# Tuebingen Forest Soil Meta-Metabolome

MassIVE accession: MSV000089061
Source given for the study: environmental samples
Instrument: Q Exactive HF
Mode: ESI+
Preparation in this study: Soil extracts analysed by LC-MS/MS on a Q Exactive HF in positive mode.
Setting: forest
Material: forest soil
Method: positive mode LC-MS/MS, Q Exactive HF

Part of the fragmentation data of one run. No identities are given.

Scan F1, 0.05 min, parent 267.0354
  Peak m/z          I
    57.071          8
    67.056          7
    69.071          8
    73.047        100
    81.071          9
    85.066          6
    91.058         71
    95.087         10
   171.081          5
   185.134          5
   209.134          6
   222.928          8
   225.044          5
   225.128         14
   227.023          6
   227.144          8
   229.001         25
   251.005          7
   252.983         20
   254.982          6
   265.021         13
   267.034         14

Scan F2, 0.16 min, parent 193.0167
  Peak m/z          I
    57.071         47
    67.055         27
    69.071         31
    73.047         30
    81.070         43
    83.050         41
    93.070         43
    95.049         25
    95.086         60
   104.071         30
   107.086         72
   119.086         36
   121.101         33
   133.101         56
   135.080         64
   135.117         29
   147.080         32
   149.045         50
   149.059         38
   167.055        100
   169.035         37
   193.017         30

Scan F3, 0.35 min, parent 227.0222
  Peak m/z          I
    54.052         29
    55.055         79
    57.071        100
    69.071         78
    71.086         38
    83.086         46
   105.071         35
   116.107         40
   140.874         29
   143.085         37
   150.927         28
   152.005         28
   159.116         39
   206.091         28
   227.020         30

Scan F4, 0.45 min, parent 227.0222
  Peak m/z          I
    55.055         55
    57.070        100
    69.070         90
    71.086         43
    83.086         56
    86.097         39
    93.070         26
    95.086         38
    98.898         29
   116.107         30
   171.080         31
   173.133         29
   185.133         37
   219.207         90

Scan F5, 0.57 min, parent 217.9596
  Peak m/z          I
    57.034          6
    73.047         19
    81.071          3
    86.060          3
    90.977          3
    91.058         15
   105.071          3
   107.086          2
   133.101          4
   147.116          3
   159.117          2
   176.933         15
   177.933          4
   194.944        100
   195.943         15
   196.009          3
   196.940         12
   198.024          7
   200.054         13
   203.143          5
   212.954          8
   217.960         19

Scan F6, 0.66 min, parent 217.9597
  Peak m/z          I
    57.034          7
    69.034          3
    73.047         13
    81.070          4
    86.061          4
    91.058         13
    95.086          4
   109.102          3
   121.065          4
   135.118          3
   152.032          4
   159.117          3
   161.096          3
   176.933         18
   194.944        100
   195.942         13
   196.940         14
   198.024          5
   200.053         20
   203.143          6
   212.953          7
   217.960         19

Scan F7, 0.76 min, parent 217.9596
  Peak m/z          I
    57.034          6
    73.048         13
    81.070          3
    84.960          3
    86.060          5
    90.977          5
    91.057          9
   107.086          4
   119.085          6
   121.101          3
   133.101          3
   164.031          4
   176.933         17
   194.944        100
   195.943         14
   196.939         10
   198.025          4
   200.053         21
   203.142          6
   205.157          4
   212.954          8
   217.960         18

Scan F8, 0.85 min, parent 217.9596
  Peak m/z          I
    57.034          6
    73.047         11
    83.049          3
    84.960          3
    86.060          3
    90.977          4
    91.058         12
    95.086          5
   119.085          3
   121.065          3
   140.070          3
   159.116          3
   164.030          3
   176.933         19
   194.944        100
   195.944         14
   196.941         12
   198.024          7
   200.053         19
   203.143          8
   212.954          6
   217.960         17

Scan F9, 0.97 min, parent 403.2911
  Peak m/z          I
    57.071          7
    74.097        100
    75.100          9
    90.984          5
   183.161         10
   218.219         24
   218.244         11
   243.926          5
   303.333          9

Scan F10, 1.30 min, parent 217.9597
  Peak m/z          I
    57.034          7
    69.070          3
    73.047         16
    86.060          4
    90.977          7
    91.057         10
    93.070          4
    95.086          5
   119.086          4
   133.101          4
   140.070          4
   152.031          6
   176.933         15
   177.091          4
   194.924          4
   194.944        100
   195.943         14
   196.940         16
   200.053         18
   203.143          5
   212.954          7
   217.960         22

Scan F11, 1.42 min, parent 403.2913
  Peak m/z          I
    74.097        100
   218.211         13
   218.236         23
   314.255          7

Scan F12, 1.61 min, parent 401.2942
  Peak m/z          I
    55.957          4
    74.097        100
   183.162          7
   218.234         15
   218.260         11
   303.333          6
   363.132          4

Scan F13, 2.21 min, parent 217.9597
  Peak m/z          I
    55.055          4
    57.034          4
    73.048          8
    86.061          4
    90.977          7
    91.058          8
   105.071          4
   107.085          4
   109.102          4
   145.102          4
   152.032          4
   174.985          5
   176.933         15
   178.929          4
   194.944        100
   195.944         14
   196.941         13
   200.054         14
   203.144          8
   205.160          4
   212.954         11
   217.960         19

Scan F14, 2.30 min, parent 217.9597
  Peak m/z          I
    57.034          6
    73.047         11
    90.977         10
    91.058         10
   105.070          5
   119.085          4
   131.085          5
   140.877          4
   161.059          4
   164.999          4
   174.984          5
   175.147          4
   176.933         22
   194.944        100
   195.943         13
   196.940          9
   198.023          6
   200.052         15
   203.143          6
   205.160          5
   212.953         11
   217.960         25

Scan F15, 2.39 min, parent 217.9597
  Peak m/z          I
    57.034          4
    65.942          4
    73.047          9
    90.977         10
    91.058         13
    95.085          4
   105.070          4
   121.102          6
   133.102          4
   145.101          4
   159.116          4
   176.933         16
   194.944        100
   195.943         12
   196.940         12
   198.023          4
   200.053         19
   203.144          8
   212.953          8
   217.960         20

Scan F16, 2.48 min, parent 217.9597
  Peak m/z          I
    57.034          4
    73.048         12
    81.071          6
    86.061          4
    90.977         13
    91.058          8
   119.086          5
   121.102          5
   133.102          5
   147.117          4
   152.032          4
   161.096          5
   174.984          5
   176.933         14
   194.944        100
   195.944         13
   196.941         12
   198.025          6
   200.053         16
   203.143          8
   212.955          7
   217.959         22

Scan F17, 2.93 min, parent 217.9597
  Peak m/z          I
    57.034          5
    73.047          9
    90.977          9
    91.058          8
   109.101          5
   119.086          5
   135.080          6
   149.023          4
   149.097          4
   156.075          5
   163.076          6
   164.083          9
   174.986          9
   176.933         21
   177.091         29
   194.944        100
   195.943         14
   196.940         12
   200.053         17
   203.143          8
   212.954          7
   217.960         18

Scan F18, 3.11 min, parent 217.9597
  Peak m/z          I
    57.034          4
    73.047          9
    81.070          4
    86.061          5
    90.977         11
    91.058          7
   131.086          4
   145.102          4
   152.032          5
   159.116          8
   161.096          4
   174.985          7
   175.147          4
   176.933         15
   194.944        100
   195.944         10
   196.940         11
   198.024          4
   200.053         17
   203.143          6
   212.954          9
   217.959         21

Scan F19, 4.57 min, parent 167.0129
  Peak m/z          I
    57.045          5
    70.066          3
    80.946          6
    81.070          3
    84.960        100
    92.050          4
    93.058          3
    95.086          2
    98.956          2
   102.971         13
   107.086          5
   109.065          3
   115.970          2
   116.966         21
   123.081          3
   125.986          3
   128.951          5
   139.982         17
   144.961          9
   146.961          4
   149.096          3
   154.969          6

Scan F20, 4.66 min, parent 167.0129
  Peak m/z          I
    57.045          4
    70.066          4
    80.946          5
    81.070          3
    84.960        100
    92.050          3
    93.058          5
    93.070          3
    95.086          2
    98.956          3
   102.971         10
   107.086          8
   116.966         19
   121.102          3
   123.080          2
   125.986          4
   128.951          6
   139.982         15
   143.997          2
   144.961          8
   146.961          3
   154.969          5

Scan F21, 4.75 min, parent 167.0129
  Peak m/z          I
    57.045          4
    70.066          3
    80.946          4
    81.070          2
    84.960        100
    92.050          3
    93.058          3
    93.070          2
    95.086          2
    98.956          3
   102.971         12
   107.086          5
   116.966         15
   121.101          2
   123.080          2
   125.986          3
   128.951          5
   139.982         13
   143.997          3
   144.961          5
   146.961          3
   154.969          3

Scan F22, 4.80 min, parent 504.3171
  Peak m/z          I
    62.988          5
    74.097        100
   217.918         38
   234.877          8
   253.824          6
   303.334         13
   351.981          6
   420.914          5

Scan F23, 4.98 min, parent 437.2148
  Peak m/z          I
    57.071         13
    57.980          5
    74.097        100
    80.948          5
   111.854          5
   153.992          5
   319.152          9
   437.220         10

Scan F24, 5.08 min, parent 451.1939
  Peak m/z          I
    57.070         11
    74.097        100
   363.137          5
   402.205          4

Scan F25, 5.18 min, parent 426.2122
  Peak m/z          I
    57.071          7
    69.034          4
    74.097        100
   138.869          4
   159.118          5
   173.132          6
   238.043          3
   243.138         32
   244.140          6
   271.205          8
   289.215         14
   290.221          5
   295.135          4
   313.142         15
   331.153          9
   355.148          5
   355.969          4

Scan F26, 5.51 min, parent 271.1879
  Peak m/z          I
    69.071          4
    70.066          4
    74.097          5
    81.070          7
    83.086          3
    84.960          3
    88.076          3
    90.977          4
    93.070          3
    95.086          3
   131.086          4
   145.100          3
   149.096          3
   183.117          3
   187.113          3
   211.148          3
   213.128          4
   224.883          3
   227.180          3
   244.920          3
   256.263          4
   271.188        100

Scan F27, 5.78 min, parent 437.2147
  Peak m/z          I
    57.071          3
    74.097         40
    80.024          9
   147.078          2
   153.052          2
   161.132          5
   162.102          4
   175.110          4
   179.143          3
   191.104          3
   192.112          4
   205.120        100
   206.123         12
   218.265          6
   219.136          6
   261.145          3
   262.154         39
   263.157          7
   307.151          6

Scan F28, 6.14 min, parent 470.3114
  Peak m/z          I
    57.071         12
    74.097        100
    75.100          5
   219.041          3
   407.150          3
   425.162         10
   426.165          2

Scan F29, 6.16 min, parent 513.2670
  Peak m/z          I
    74.097         60
    97.951          6
   179.969          6
   218.267         33
   256.732          5
   303.331         10
   379.183         15
   441.205          7
   513.267        100

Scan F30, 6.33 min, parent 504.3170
  Peak m/z          I
    57.071         13
    74.097        100
   140.068          5
   174.127          9
   218.018         24
   303.328          5
   407.257          4

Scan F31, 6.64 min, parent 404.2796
  Peak m/z          I
    57.071         10
    62.061          5
    74.097        100
    75.100          5
    81.071          3
    95.086          3
   131.082          3
   148.819          2
   171.116          3
   177.087         19
   214.242          2
   219.140         11
   221.078          3
   262.898          3
   387.213         10

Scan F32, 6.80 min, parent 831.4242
  Peak m/z          I
    62.982          7
   167.054          6
   217.889         16
   217.915         16
   240.808          6
   299.062          8
   303.344          6
   353.266          5
   395.181          8
   427.207        100
   428.211         18

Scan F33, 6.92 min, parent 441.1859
  Peak m/z          I
    57.071          3
    62.982        100
    74.097         32
    75.100          3
    77.969         16
    86.097          3
    90.977          6
   107.086          5
   131.008          3
   133.024          2
   135.117          5
   149.018          5
   175.073          5
   287.162         15
   303.326          3
   339.116          9
   357.202          3
   381.163         13
   401.192          3
   403.206          3
   409.161          8
   423.173          8

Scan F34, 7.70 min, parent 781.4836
  Peak m/z          I
   395.217         13
   396.220          3
   413.227        100
   414.231         26
   415.233          4

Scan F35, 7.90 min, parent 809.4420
  Peak m/z          I
    62.982         70
   175.034         50
   176.037          3
   218.921          4
   315.153          2
   395.178          2
   409.196        100
   410.199         25
   411.201          4
   427.207          6

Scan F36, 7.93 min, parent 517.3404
  Peak m/z          I
    57.071         11
    60.045         27
    74.097        100
    75.100          4
   121.102          3
   207.138          2
   218.017          3
   271.205          5
   289.216          6
   307.184          3
   331.230          2
   444.253          2

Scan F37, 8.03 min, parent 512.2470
  Peak m/z          I
    55.055          1
    56.915          3
    57.026          1
    57.071          1
    69.071          1
    74.097         17
    75.100          1
    89.060          1
   107.086          1
   180.063          3
   181.892          1
   241.104          8
   294.132          4
   355.173         39
   355.224          1
   356.176          6
   357.179          2
   412.193          7
   413.199          2
   455.226          8
   456.232          2
   512.247        100

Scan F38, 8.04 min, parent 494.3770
  Peak m/z          I
    57.071         11
    72.078          2
    74.097        100
    75.100          5
    84.078         15
   101.105          7
   118.083          2
   130.083          3
   147.110         51
   148.113          4
   165.120         20
   191.100         45
   192.102          5
   209.110         54
   210.113          5
   219.242          5
   235.089          8
   253.099          4
   265.172          5
   409.196          2

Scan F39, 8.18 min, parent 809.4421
  Peak m/z          I
    62.982         10
   218.205          4
   387.214         11
   388.217          2
   391.184          2
   409.196        100
   410.199         24
   411.200          3
   427.207          8
   428.209          2

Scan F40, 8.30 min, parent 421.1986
  Peak m/z          I
    57.071         10
    74.097        100
    75.100          4
    81.071          3
    89.060          3
    95.086          5
    96.021          3
   109.101          4
   131.863          3
   133.101          5
   137.096          3
   218.214          3
   219.782          8
   229.075         24
   247.085         11
   404.190          4
   421.196         21

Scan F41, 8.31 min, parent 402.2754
  Peak m/z          I
    57.071         11
    74.097         96
   123.042          7
   163.073         11
   205.084         10
   206.091         29
   219.099         21
   220.107          9
   245.152          7
   259.131         15
   260.138          8
   273.146         74
   287.162         13
   288.170         10
   301.177         13
   301.213          7
   329.209         64
   345.204         23
   359.219        100
   373.199         21
   387.214         30
   388.222         76

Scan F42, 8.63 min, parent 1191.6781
  Peak m/z          I
   131.008         12
   132.016          2
   145.024         17
   160.047          7
   228.073          5
   229.081          3
   267.096          2
   282.119          2
   301.177          3
   309.143          7
   323.159          9
   351.190          9
   382.170          2
   391.185          5
   395.180         11
   396.183          2
   409.196        100
   410.201         45
   411.208         17
   412.213          3
   427.206         10
   428.210          2

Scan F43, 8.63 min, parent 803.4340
  Peak m/z          I
   154.039          5
   222.064          6
   261.125         27
   262.128          6
   289.119          9
   303.126          9
   303.319         12
   303.360          6
   304.144         20
   317.151         14
   321.137          7
   345.181         18
   389.171         11
   403.184         41
   404.195        100
   405.197         26
   409.196          5
   420.152          6
   421.193         63
   422.197         16
   436.188         19
   437.186          7

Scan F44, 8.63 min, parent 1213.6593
  Peak m/z          I
   131.008          3
   145.024          4
   229.081          2
   309.143          5
   323.159          2
   351.191          6
   365.130          2
   391.185          4
   395.180         14
   396.184          3
   409.196        100
   410.199         25
   411.210         14
   412.214          3
   427.206         18
   428.210          4
   531.229          2
   797.418          3

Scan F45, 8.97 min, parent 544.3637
  Peak m/z          I
    57.071         11
    74.097        100
    75.100          4
    95.086          2
   109.102          3
   215.106          2
   217.036         14
   303.313          2
   303.348          2
   453.265          3

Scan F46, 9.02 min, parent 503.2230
  Peak m/z          I
    57.071         13
    74.097        100
    75.051          3
    75.100          5
    81.070          5
    95.086          5
   107.086          3
   109.101          5
   119.085          4
   121.101          4
   133.101          3
   147.116          4
   149.095          3
   157.101          3
   303.345          3
   371.219         16
   372.220          5
   389.230         95
   390.232         25
   469.712          3
   480.164          3
   503.222          9

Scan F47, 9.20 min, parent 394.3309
  Peak m/z          I
    57.071          9
    74.097        100
    75.100          5
    81.071          2
   394.329         69

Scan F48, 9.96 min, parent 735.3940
  Peak m/z          I
    57.071         12
    74.097         99
    81.070          2
    89.060          5
    95.086          3
   121.102          2
   133.086          2
   133.101          2
   142.939          3
   188.986          2
   278.058          2
   395.217          2
   615.444         19
   616.446          8
   735.393        100

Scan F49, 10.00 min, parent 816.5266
  Peak m/z          I
    57.071         12
    74.097        100
    75.100          5
    81.070          3
    95.086          2
   107.086          3
   119.086          3
   133.101          3
   147.080          5
   159.116          3
   165.091          3
   173.132          5
   213.128          3
   227.143          3
   255.174          5
   269.153         14
   269.190          9
   270.158          3
   297.148          5
   317.211          4
   329.173          4
   330.218          3

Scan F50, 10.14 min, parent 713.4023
  Peak m/z          I
    57.071         10
    74.097         87
    89.060          5
    90.977          5
   123.042          6
   213.127         13
   232.107         29
   238.096         20
   255.174          9
   307.166          7
   351.153          6
   352.201         14
   365.174          9
   366.180         71
   367.187         44
   368.191         11
   383.183        100
   384.187         32
   695.393         34
   696.396         17
   697.397          5
   713.392         18

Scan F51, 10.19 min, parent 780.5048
  Peak m/z          I
    57.071         13
    74.097        100
    75.100          5
   133.101          2
   151.112          2
   493.294          2
   581.363          4
   582.365          2
   674.417         10
   675.421          5

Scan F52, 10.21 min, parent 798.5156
  Peak m/z          I
    57.071         12
    74.097        100
    75.100          5
    95.086          2
   141.016          4
   147.117          2
   175.148          5
   181.086          2
   229.123          2
   241.122          3
   253.159          2
   269.154          6
   269.190          2
   283.169          3
   284.177         10
   285.184         15
   286.189          4
   329.174          5
   344.198         12
   345.202          3
   360.193          6
   361.197          2

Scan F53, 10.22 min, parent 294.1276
  Peak m/z          I
    80.948          1
    90.977          3
   158.964          1
   254.096          2
   269.190          2
   280.110          1
   281.119          1
   294.127        100

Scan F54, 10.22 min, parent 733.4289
  Peak m/z          I
    57.071          3
    74.097         25
    95.050          5
   123.042          3
   205.120          7
   217.159          2
   273.147          3
   277.180          3
   278.183          3
   287.162          9
   288.169          8
   329.210          2
   371.219        100
   372.222         27
   373.225          2
   385.199          3
   387.214          6
   389.230          2

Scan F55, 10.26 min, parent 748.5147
  Peak m/z          I
    57.071         12
    74.097        100
    75.100          4
   211.112          3
   225.127          4
   227.143          2
   252.151          2
   253.158         15
   254.162          3
   267.174         33
   268.180         14
   269.189          9
   327.195          2
   328.203          3
   329.210          5
   597.394          7
   598.396          3

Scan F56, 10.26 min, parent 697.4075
  Peak m/z          I
    57.071          3
    74.097         22
    75.100          2
   335.162         68
   336.165         16
   337.168          2
   350.185          3
   351.192          4
   352.201          7
   367.188         16
   368.191          3
   369.203          1
   697.407        100

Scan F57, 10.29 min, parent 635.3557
  Peak m/z          I
    57.071         10
    74.097         85
    80.024          8
    90.977         27
   158.964         21
   205.120         75
   206.123          9
   226.951         23
   261.146         50
   262.152         20
   263.160          8
   267.174          7
   274.133         11
   291.157         14
   307.152         20
   317.211          9
   331.151         13
   369.206          6
   593.312          9
   602.337         36
   603.340         18
   635.354        100

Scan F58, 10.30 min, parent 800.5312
  Peak m/z          I
    57.071         12
    74.097        100
    75.100          5
    81.070          3
    90.977          3
    95.086          4
   107.086          3
   121.101          3
   145.101          2
   147.081          5
   165.091          3
   175.112          2
   216.892          9
   226.951          2
   227.142          6
   255.175          4
   269.190         22
   270.194          6
   287.199          3
   329.211          7
   330.219          5
   409.195          2

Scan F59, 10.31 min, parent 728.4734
  Peak m/z          I
    57.071         14
    74.097        100
    75.100          4
    81.070          3
    95.050          4
   105.070          3
   109.101          3
   119.086          3
   121.101          4
   133.101          4
   147.117          4
   165.091          9
   227.143          4
   255.174          3
   269.190         15
   270.193          4
   277.180          5
   299.202          4
   317.210          3
   329.211          5
   330.217          3
   419.202          4

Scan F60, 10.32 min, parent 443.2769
  Peak m/z          I
    57.071          3
    73.029          3
    74.097         21
    90.977         13
   106.951          2
   111.042         23
   158.964          2
   294.128          5
   355.224        100
   356.228         27
   357.230          3
   373.234         17
   374.238          4
   443.275         57

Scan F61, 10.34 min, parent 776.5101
  Peak m/z          I
    57.071         12
    74.097        100
    75.100          3
    95.086          2
   107.085          2
   121.101          2
   133.101          3
   165.091          2
   211.111          2
   225.126          2
   253.159         13
   254.160          2
   255.172          3
   267.174         23
   268.180          9
   269.189          9
   283.168          2
   328.202          2
   329.210          4
   330.217          2
   597.394          5
   598.395          2

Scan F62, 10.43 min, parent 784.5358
  Peak m/z          I
    57.071         13
    74.097        100
    75.100          5
   119.086          2
   133.101          2
   147.117          3
   165.091          8
   175.148         12
   255.174          4
   269.190          5
   286.192          2
   330.218          5
   346.214          3

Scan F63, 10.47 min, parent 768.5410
  Peak m/z          I
    57.071         13
    74.097        100
    75.100          5
   253.195         10
   313.216          3
